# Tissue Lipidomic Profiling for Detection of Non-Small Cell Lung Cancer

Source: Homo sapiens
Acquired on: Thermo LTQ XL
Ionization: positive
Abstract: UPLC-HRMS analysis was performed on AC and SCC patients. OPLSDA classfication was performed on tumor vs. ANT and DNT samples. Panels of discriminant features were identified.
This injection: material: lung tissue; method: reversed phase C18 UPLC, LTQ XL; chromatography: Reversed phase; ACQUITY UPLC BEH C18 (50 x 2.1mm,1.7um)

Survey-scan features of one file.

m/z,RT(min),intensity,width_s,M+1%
275.2772,3.46,1.2e5,69,-
580.4329,3.49,1.7e6,13,39
338.3018,3.49,6.7e5,13,-
118.0652,3.49,4.1e5,17,-
338.3929,3.49,3.2e5,13,-
338.2837,3.49,1.7e5,13,-
430.2344,3.49,1.5e5,15,-
473.3234,3.49,1.4e5,15,-
503.0129,3.49,1.4e5,22,-
532.2248,3.49,1.4e5,25,-
436.2713,3.49,1.4e5,15,-
416.3524,3.49,1.3e5,30,-
345.3533,3.49,1.3e5,15,-
427.3562,3.52,4.0e5,15,-
552.4830,3.52,2.5e5,10,-
773.5514,3.52,2.2e5,15,-
239.1487,3.52,1.4e5,53,-
104.1284,3.52,1.1e5,117,-
369.3836,3.55,3.5e5,27,-
612.1614,3.55,2.6e5,12,-
510.4516,3.55,1.1e5,25,-
102.1246,3.57,1.2e6,10,-
818.5879,3.57,2.6e5,34,-
158.1175,3.57,2.0e5,54,-
382.3785,3.57,1.7e5,25,-
195.1227,3.57,1.3e5,218,-
624.4463,3.60,4.7e5,15,45
772.5478,3.60,4.2e5,17,-
116.0709,3.60,3.7e5,150,-
228.2321,3.60,2.3e5,228,-
407.3515,3.60,1.5e5,10,-
281.1650,3.60,1.1e5,110,-
102.1248,3.63,1.5e6,27,-
688.1594,3.63,2.2e5,10,67
163.1229,3.63,1.2e5,183,-
139.9632,3.63,1.1e5,110,-
550.3921,3.66,5.8e5,15,33
538.3866,3.66,4.8e5,15,36
571.3962,3.66,4.5e5,12,31
364.3573,3.66,3.9e5,15,25
